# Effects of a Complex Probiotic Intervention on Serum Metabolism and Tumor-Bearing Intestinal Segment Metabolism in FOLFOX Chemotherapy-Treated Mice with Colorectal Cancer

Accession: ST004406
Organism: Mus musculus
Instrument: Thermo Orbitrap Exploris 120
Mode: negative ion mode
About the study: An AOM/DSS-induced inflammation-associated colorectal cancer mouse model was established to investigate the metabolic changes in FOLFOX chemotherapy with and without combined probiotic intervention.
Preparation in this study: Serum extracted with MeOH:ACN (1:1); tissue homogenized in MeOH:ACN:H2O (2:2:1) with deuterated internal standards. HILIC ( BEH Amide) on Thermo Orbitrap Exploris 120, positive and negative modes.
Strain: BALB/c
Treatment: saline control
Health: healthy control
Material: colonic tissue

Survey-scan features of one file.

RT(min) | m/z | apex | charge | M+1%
0.76 | 892.555 | 2.9e5 | - | -
0.76 | 87.015 | 2.7e5 | - | -
0.76 | 287.006 | 2.7e5 | - | -
0.76 | 657.286 | 2.6e5 | - | -
0.76 | 363.049 | 2.1e5 | - | -
0.76 | 364.037 | 2.0e5 | - | -
0.76 | 1038.612 | 1.5e5 | - | -
0.77 | 211.133 | 3.2e5 | - | -
0.77 | 908.546 | 2.6e5 | - | -
0.77 | 87.014 | 1.9e5 | - | -
0.78 | 83.013 | 8.3e5 | - | -
0.78 | 674.314 | 7.8e5 | - | -
0.78 | 169.011 | 6.8e5 | - | -
0.78 | 122.970 | 3.7e5 | - | -
0.78 | 175.012 | 2.8e5 | - | -
0.78 | 148.033 | 2.6e5 | - | -
0.78 | 545.257 | 2.0e5 | - | -
0.78 | 190.007 | 1.8e5 | - | -
0.78 | 484.216 | 1.7e5 | - | -
0.78 | 699.297 | 1.7e5 | - | -
0.78 | 253.047 | 1.6e5 | - | -
0.79 | 175.024 | 5.9e5 | - | -
0.79 | 197.006 | 4.8e5 | - | -
0.79 | 122.969 | 4.0e5 | - | -
0.79 | 346.040 | 3.5e5 | - | -
0.79 | 363.066 | 3.0e5 | - | -
0.79 | 206.031 | 2.3e5 | - | -
0.79 | 209.006 | 2.1e5 | - | -
0.79 | 413.162 | 2.0e5 | - | -
0.79 | 1013.592 | 1.5e5 | 1 | 87
0.79 | 473.273 | 1.4e5 | - | -
0.79 | 229.019 | 1.4e5 | - | -
0.80 | 481.255 | 5.8e5 | 1 | 27
0.80 | 316.005 | 4.7e5 | - | -
0.80 | 114.936 | 2.5e5 | - | -
0.80 | 477.245 | 2.2e5 | - | -
0.80 | 82.954 | 2.2e5 | - | -
0.80 | 300.032 | 2.2e5 | - | -
0.80 | 703.327 | 2.2e5 | - | -
0.80 | 212.980 | 2.1e5 | - | -
0.80 | 244.997 | 2.0e5 | - | -
0.80 | 290.051 | 1.7e5 | - | -
0.80 | 560.269 | 1.4e5 | - | -
0.80 | 485.200 | 1.4e5 | - | -
0.82 | 174.012 | 1.4e6 | - | -
0.82 | 145.014 | 1.1e6 | - | -
0.82 | 183.015 | 7.7e5 | - | -
0.82 | 97.004 | 6.7e5 | - | -
0.82 | 72.993 | 4.4e5 | - | -
0.82 | 375.183 | 3.2e5 | - | -
0.82 | 120.979 | 2.2e5 | - | -
0.82 | 184.985 | 2.1e5 | - | -
0.82 | 312.986 | 2.1e5 | - | -
0.82 | 316.996 | 2.0e5 | - | -
0.82 | 456.222 | 1.9e5 | - | -
0.82 | 275.040 | 1.8e5 | - | -
0.82 | 185.117 | 1.7e5 | - | -
0.82 | 253.991 | 1.6e5 | - | -
0.82 | 187.959 | 1.4e5 | - | -
0.82 | 355.065 | 1.4e5 | - | -
0.83 | 85.029 | 1.7e6 | - | -
0.83 | 465.283 | 1.5e6 | 1 | 27
0.83 | 369.226 | 1.4e6 | 1 | 23
0.83 | 428.085 | 5.7e5 | - | -
0.83 | 100.012 | 4.8e5 | - | -
0.83 | 596.305 | 4.2e5 | - | -
0.83 | 468.258 | 3.9e5 | - | -
0.83 | 143.071 | 3.8e5 | - | -
0.83 | 579.279 | 3.2e5 | - | -
0.83 | 493.278 | 3.2e5 | - | -
0.83 | 292.030 | 2.2e5 | - | -
0.83 | 199.035 | 1.8e5 | - | -
0.83 | 304.028 | 1.8e5 | - | -
0.83 | 304.102 | 1.6e5 | - | -
0.83 | 666.287 | 1.6e5 | - | -
0.83 | 379.014 | 1.4e5 | - | -
0.84 | 383.045 | 1.5e6 | 1 | 13
0.84 | 227.091 | 1.4e6 | - | -
0.84 | 567.297 | 9.3e5 | 1 | 41
0.84 | 381.029 | 8.0e5 | 1 | 17
0.84 | 111.947 | 7.6e5 | - | -
0.84 | 405.263 | 7.4e5 | - | -
0.84 | 154.025 | 4.9e5 | - | -
0.84 | 561.253 | 3.5e5 | - | -
0.84 | 312.002 | 3.3e5 | - | -
0.84 | 171.986 | 3.0e5 | - | -
0.84 | 145.086 | 2.4e5 | - | -
0.84 | 283.005 | 2.3e5 | - | -
0.84 | 339.037 | 1.9e5 | - | -
0.84 | 367.211 | 1.8e5 | - | -
0.85 | 432.222 | 5.9e5 | 1 | 27
0.85 | 290.943 | 4.7e5 | - | -
0.85 | 389.057 | 4.2e5 | - | -
0.85 | 668.302 | 4.2e5 | - | -
0.85 | 238.008 | 3.4e5 | - | -
0.85 | 227.022 | 2.9e5 | - | -
0.85 | 280.029 | 2.7e5 | - | -
0.85 | 305.011 | 2.4e5 | - | -
0.85 | 289.030 | 2.1e5 | - | -
0.85 | 251.040 | 1.9e5 | - | -
0.85 | 307.028 | 1.9e5 | - | -
0.85 | 94.029 | 1.9e5 | - | -
0.85 | 270.944 | 1.8e5 | - | -
0.85 | 493.209 | 1.5e5 | - | -
0.85 | 288.928 | 1.5e5 | - | -
0.86 | 173.117 | 1.4e6 | - | -
0.86 | 165.005 | 1.4e6 | - | -
0.86 | 330.012 | 7.0e5 | - | -
0.86 | 198.028 | 3.1e5 | - | -
0.86 | 282.008 | 3.0e5 | - | -
0.86 | 335.221 | 2.1e5 | - | -
0.86 | 393.028 | 1.9e5 | - | -
0.87 | 122.978 | 8.7e5 | - | -
0.87 | 191.013 | 2.3e5 | - | -
0.87 | 689.313 | 1.7e5 | - | -
0.87 | 297.982 | 1.6e5 | - | -
0.87 | 327.997 | 1.6e5 | - | -
0.87 | 114.055 | 1.5e5 | - | -
0.88 | 257.077 | 1.1e6 | 1 | 14
0.88 | 324.072 | 5.8e5 | - | -
0.88 | 171.102 | 4.3e5 | - | -
0.88 | 671.301 | 2.8e5 | - | -
0.88 | 277.038 | 2.7e5 | - | -
0.88 | 254.027 | 2.7e5 | - | -
0.88 | 521.257 | 2.4e5 | - | -
0.88 | 351.114 | 2.1e5 | - | -
0.88 | 503.247 | 1.7e5 | - | -
0.88 | 321.082 | 1.5e5 | - | -
0.88 | 431.092 | 1.4e5 | - | -
0.89 | 583.308 | 1.5e6 | 1 | 37
0.89 | 487.271 | 9.5e5 | 1 | 25
0.89 | 479.299 | 7.1e5 | 1 | 31
0.89 | 195.065 | 7.0e5 | - | -
0.89 | 454.279 | 5.8e5 | - | -
0.89 | 451.304 | 4.9e5 | - | -
0.89 | 320.072 | 4.4e5 | - | -
0.89 | 587.282 | 3.7e5 | - | -
0.89 | 473.288 | 3.0e5 | - | -
0.89 | 492.234 | 2.6e5 | - | -
0.89 | 95.025 | 2.5e5 | - | -
0.89 | 331.053 | 2.4e5 | - | -
0.89 | 331.248 | 2.4e5 | - | -
0.89 | 603.252 | 2.0e5 | - | -
0.89 | 309.081 | 1.5e5 | - | -
0.89 | 125.035 | 1.5e5 | - | -
0.90 | 575.266 | 1.7e6 | 1 | 26
0.90 | 574.284 | 1.6e6 | - | -
0.90 | 557.258 | 1.2e6 | 1 | 26
0.90 | 446.238 | 1.2e6 | 1 | 26
0.90 | 376.305 | 9.6e5 | - | -
0.90 | 115.003 | 5.7e5 | - | -
0.90 | 673.281 | 5.7e5 | 1 | 21
0.90 | 83.025 | 5.0e5 | - | -
0.90 | 282.028 | 3.9e5 | - | -
0.90 | 471.258 | 3.7e5 | - | -
0.90 | 72.009 | 3.1e5 | - | -
0.90 | 174.991 | 2.1e5 | - | -
0.90 | 481.220 | 1.9e5 | - | -
0.90 | 147.066 | 1.6e5 | - | -
0.90 | 384.980 | 1.5e5 | - | -
0.90 | 121.991 | 1.4e5 | - | -
0.92 | 258.024 | 1.5e6 | - | -
0.92 | 275.051 | 1.5e6 | 1 | 13
0.92 | 88.004 | 1.2e6 | - | -
0.92 | 117.055 | 1.0e6 | - | -
0.92 | 271.074 | 4.6e5 | - | -
0.92 | 568.249 | 3.2e5 | - | -
0.92 | 465.245 | 3.1e5 | - | -
0.92 | 468.220 | 2.8e5 | - | -
0.92 | 579.239 | 2.5e5 | - | -
0.92 | 622.264 | 2.3e5 | - | -
0.92 | 281.088 | 1.8e5 | - | -
0.92 | 479.229 | 1.6e5 | - | -
0.92 | 595.212 | 1.6e5 | - | -
0.92 | 484.193 | 1.5e5 | - | -
0.93 | 116.928 | 1.8e6 | - | -
0.93 | 329.232 | 1.5e6 | 1 | 25
0.93 | 84.009 | 5.4e5 | - | -
0.93 | 761.578 | 4.0e5 | - | -
0.93 | 122.970 | 2.9e5 | - | -
0.93 | 469.256 | 2.8e5 | - | -
0.93 | 584.222 | 2.7e5 | - | -
0.93 | 196.985 | 2.3e5 | - | -
0.93 | 392.227 | 2.2e5 | - | -
0.93 | 607.253 | 1.9e5 | - | -
0.93 | 581.248 | 1.7e5 | - | -
0.93 | 179.037 | 1.5e5 | - | -
0.93 | 112.015 | 1.4e5 | - | -
0.93 | 482.258 | 1.4e5 | - | -
0.93 | 119.016 | 1.4e5 | - | -
0.93 | 596.523 | 1.4e5 | - | -
0.94 | 369.006 | 3.3e5 | - | -
0.94 | 86.024 | 2.9e5 | - | -
0.94 | 270.985 | 1.6e5 | - | -
0.94 | 679.268 | 1.4e5 | - | -
0.95 | 165.055 | 1.7e6 | 1 | 9
0.95 | 565.274 | 2.6e5 | - | -
0.95 | 386.032 | 2.1e5 | - | -
0.95 | 183.986 | 1.6e5 | - | -
0.95 | 96.009 | 1.5e5 | - | -
0.95 | 161.045 | 1.5e5 | - | -
0.95 | 156.066 | 1.4e5 | - | -
0.96 | 113.024 | 5.6e5 | - | -
0.96 | 272.038 | 3.7e5 | - | -
0.96 | 97.040 | 2.2e5 | - | -
0.96 | 288.011 | 1.6e5 | - | -
0.97 | 265.066 | 9.5e5 | - | -
0.97 | 112.040 | 1.8e5 | - | -
0.97 | 290.087 | 1.5e5 | - | -
0.97 | 199.959 | 1.5e5 | - | -
0.97 | 248.034 | 1.5e5 | - | -
0.97 | 257.986 | 1.4e5 | - | -
0.98 | 376.087 | 7.3e5 | 1 | 20
0.98 | 262.092 | 6.7e5 | - | -
0.98 | 143.991 | 4.1e5 | - | -
0.98 | 393.113 | 3.3e5 | - | -
0.98 | 128.035 | 3.3e5 | - | -
0.98 | 181.011 | 2.9e5 | - | -
0.98 | 222.963 | 2.1e5 | - | -
0.98 | 117.928 | 2.1e5 | - | -
0.98 | 203.022 | 1.6e5 | - | -
0.98 | 194.990 | 1.4e5 | - | -
0.98 | 199.022 | 1.4e5 | - | -
0.99 | 156.990 | 1.6e6 | 1 | 5
0.99 | 155.001 | 1.1e6 | - | -
0.99 | 413.055 | 4.7e5 | - | -
0.99 | 159.029 | 3.7e5 | - | -
0.99 | 162.939 | 3.5e5 | - | -
0.99 | 144.030 | 2.6e5 | - | -
0.99 | 235.973 | 1.4e5 | - | -
1.00 | 146.965 | 1.2e6 | - | -
1.00 | 201.025 | 1.0e6 | - | -
1.00 | 217.002 | 1.0e6 | - | -
1.00 | 762.580 | 2.2e5 | - | -
1.00 | 114.936 | 1.7e5 | - | -
1.00 | 283.255 | 1.5e5 | - | -
1.02 | 131.034 | 4.2e5 | - | -
1.02 | 207.952 | 2.4e5 | - | -
1.03 | 149.045 | 1.3e6 | - | -
1.03 | 311.222 | 5.4e5 | 1 | 22
1.03 | 209.066 | 5.3e5 | - | -
1.04 | 116.972 | 5.3e5 | - | -
1.04 | 118.969 | 2.1e5 | - | -
1.04 | 132.946 | 2.0e5 | - | -
1.04 | 90.027 | 1.4e5 | - | -
1.05 | 119.946 | 1.3e6 | - | -
1.05 | 238.048 | 1.3e6 | 1 | 10
1.05 | 226.983 | 7.6e5 | - | -
1.05 | 135.920 | 6.4e5 | - | -
1.05 | 209.948 | 4.8e5 | - | -
1.05 | 121.943 | 4.3e5 | - | -
1.05 | 303.137 | 3.5e5 | - | -
1.05 | 228.980 | 2.2e5 | - | -
1.05 | 180.934 | 1.9e5 | - | -
1.05 | 137.917 | 1.8e5 | - | -
1.05 | 137.891 | 1.8e5 | - | -
1.05 | 317.017 | 1.6e5 | - | -
1.05 | 194.056 | 1.5e5 | - | -
1.06 | 340.079 | 9.5e5 | 1 | 16
1.06 | 820.559 | 5.1e5 | - | -
1.06 | 236.092 | 4.6e5 | - | -
1.06 | 134.047 | 4.1e5 | - | -
1.06 | 409.090 | 3.6e5 | - | -
1.06 | 168.033 | 2.7e5 | - | -
1.06 | 774.541 | 2.3e5 | 1 | 53
1.06 | 321.094 | 2.3e5 | - | -
1.06 | 182.929 | 2.1e5 | - | -
1.06 | 195.944 | 2.1e5 | - | -
1.06 | 96.969 | 1.8e5 | - | -
1.06 | 885.546 | 1.6e5 | - | -
1.06 | 157.908 | 1.6e5 | - | -
1.06 | 155.910 | 1.6e5 | - | -
1.06 | 872.585 | 1.5e5 | - | -
1.06 | 171.888 | 1.5e5 | - | -
1.06 | 150.886 | 1.5e5 | - | -
1.06 | 266.043 | 1.5e5 | - | -
1.06 | 773.530 | 1.4e5 | - | -
1.06 | 454.279 | 1.4e5 | - | -
1.06 | 130.957 | 1.4e5 | - | -
1.07 | 794.543 | 1.1e6 | 1 | 56
1.07 | 816.528 | 9.9e5 | 1 | 57
1.07 | 768.530 | 8.6e5 | 1 | 47
1.07 | 737.534 | 8.4e5 | 1 | 45
1.07 | 844.559 | 7.9e5 | 1 | 55
1.07 | 792.528 | 6.7e5 | 1 | 60
1.07 | 112.895 | 3.4e5 | - | -
1.07 | 822.567 | 2.9e5 | 1 | 69
1.07 | 842.543 | 2.9e5 | - | -
1.07 | 780.566 | 2.1e5 | - | -
1.07 | 485.090 | 2.0e5 | - | -
1.07 | 144.869 | 1.8e5 | - | -
1.07 | 464.313 | 1.7e5 | - | -
1.07 | 168.857 | 1.6e5 | - | -
1.07 | 852.504 | 1.5e5 | - | -
1.07 | 868.557 | 1.4e5 | - | -
1.07 | 293.053 | 1.4e5 | - | -
1.08 | 146.866 | 2.5e5 | - | -
1.08 | 364.044 | 2.2e5 | - | -
1.08 | 840.529 | 2.1e5 | - | -
1.08 | 433.071 | 1.7e5 | - | -
1.09 | 200.055 | 1.6e6 | - | -
1.09 | 281.018 | 5.4e5 | - | -
1.09 | 328.077 | 4.3e5 | - | -
1.09 | 303.081 | 2.4e5 | - | -
1.09 | 790.538 | 2.1e5 | 1 | 44
1.09 | 465.098 | 1.5e5 | - | -
1.10 | 283.039 | 1.3e6 | 1 | 9
1.10 | 523.107 | 2.9e5 | - | -
1.10 | 462.986 | 2.0e5 | - | -
1.10 | 329.482 | 1.7e5 | - | -
1.10 | 517.988 | 1.4e5 | - | -
1.10 | 1062.028 | 1.4e5 | - | -
1.12 | 1052.011 | 6.0e5 | 1 | 68
1.12 | 838.669 | 3.7e5 | 3 | 116
1.12 | 515.990 | 2.4e5 | - | -
1.12 | 835.008 | 2.4e5 | 3 | 91
1.12 | 499.653 | 2.1e5 | - | -
1.12 | 281.061 | 1.8e5 | - | -
1.12 | 641.661 | 1.8e5 | - | -
1.12 | 840.669 | 1.4e5 | 3 | 145
1.13 | 1050.015 | 5.1e5 | 1 | 91
1.13 | 840.000 | 4.5e5 | 1 | 44
1.13 | 836.672 | 4.5e5 | 3 | 97
1.13 | 785.001 | 3.2e5 | - | -
1.13 | 978.014 | 2.8e5 | - | -
1.13 | 1048.019 | 2.7e5 | 1 | 102
1.13 | 982.672 | 2.0e5 | - | -
1.13 | 944.677 | 2.0e5 | - | -
1.13 | 927.009 | 1.8e5 | - | -
1.13 | 928.338 | 1.8e5 | - | -
1.13 | 356.981 | 1.5e5 | - | -
1.13 | 301.981 | 1.4e5 | - | -
1.13 | 320.063 | 1.4e5 | - | -
1.14 | 836.006 | 7.5e5 | 1 | 58
1.14 | 279.069 | 4.5e5 | - | -
1.14 | 695.330 | 4.3e5 | - | -
1.14 | 695.995 | 3.7e5 | - | -
1.14 | 693.332 | 3.6e5 | - | -
1.14 | 980.676 | 3.4e5 | - | -
1.14 | 783.003 | 3.1e5 | - | -
1.14 | 978.680 | 3.0e5 | - | -
1.14 | 947.006 | 2.4e5 | 1 | 79
1.14 | 279.080 | 2.1e5 | - | -
1.14 | 697.327 | 2.0e5 | - | -
1.14 | 498.988 | 2.0e5 | - | -
1.14 | 354.984 | 1.9e5 | - | -
1.14 | 730.001 | 1.9e5 | - | -
1.14 | 640.994 | 1.7e5 | - | -
1.14 | 497.657 | 1.6e5 | - | -
1.14 | 692.668 | 1.5e5 | - | -
1.14 | 999.011 | 1.4e5 | - | -
1.14 | 355.983 | 1.4e5 | - | -
1.14 | 464.984 | 1.4e5 | - | -
1.15 | 694.664 | 4.7e5 | - | -
1.15 | 981.341 | 4.0e5 | - | -
1.15 | 1051.347 | 3.8e5 | - | -
1.15 | 1050.682 | 3.3e5 | - | -
1.15 | 1049.352 | 2.9e5 | - | -
1.15 | 873.340 | 2.3e5 | - | -
1.15 | 874.672 | 2.1e5 | - | -
1.15 | 784.334 | 2.0e5 | - | -
1.15 | 834.009 | 1.8e5 | - | -
1.15 | 328.482 | 1.8e5 | - | -
1.15 | 874.004 | 1.7e5 | - | -
1.15 | 330.479 | 1.6e5 | - | -
1.15 | 800.671 | 1.6e5 | - | -
1.15 | 642.328 | 1.4e5 | - | -
1.15 | 409.984 | 1.4e5 | - | -
1.16 | 872.673 | 2.6e5 | - | -
1.16 | 783.668 | 2.1e5 | - | -
1.16 | 801.338 | 2.1e5 | - | -
1.16 | 942.013 | 2.0e5 | - | -
1.16 | 1105.015 | 2.0e5 | - | -
1.16 | 1054.674 | 1.8e5 | - | -
1.16 | 802.670 | 1.4e5 | - | -
1.17 | 945.508 | 4.0e5 | 1 | 65
1.17 | 943.510 | 3.4e5 | 2 | 147
1.17 | 836.506 | 2.8e5 | - | -
1.17 | 153.868 | 2.4e5 | - | -
1.17 | 834.675 | 2.1e5 | - | -
1.17 | 1032.347 | 1.9e5 | - | -
1.17 | 782.340 | 1.4e5 | - | -
1.18 | 369.059 | 1.7e6 | 1 | 14
1.18 | 303.137 | 3.2e5 | - | -
1.18 | 228.980 | 3.1e5 | - | -
1.18 | 278.915 | 2.9e5 | - | -
1.18 | 242.014 | 2.2e5 | - | -
1.18 | 945.344 | 1.7e5 | - | -
1.18 | 841.333 | 1.6e5 | - | -
1.18 | 1077.022 | 1.6e5 | - | -
1.18 | 201.059 | 1.6e5 | - | -
1.18 | 182.045 | 1.4e5 | - | -
1.18 | 140.035 | 1.4e5 | - | -
1.19 | 410.085 | 1.0e6 | 1 | 17
1.19 | 279.011 | 9.4e5 | - | -
1.19 | 329.232 | 9.1e5 | 1 | 20
1.19 | 281.014 | 7.5e5 | - | -
1.19 | 245.066 | 7.1e5 | - | -
1.19 | 161.009 | 5.4e5 | - | -
1.19 | 379.099 | 5.3e5 | - | -
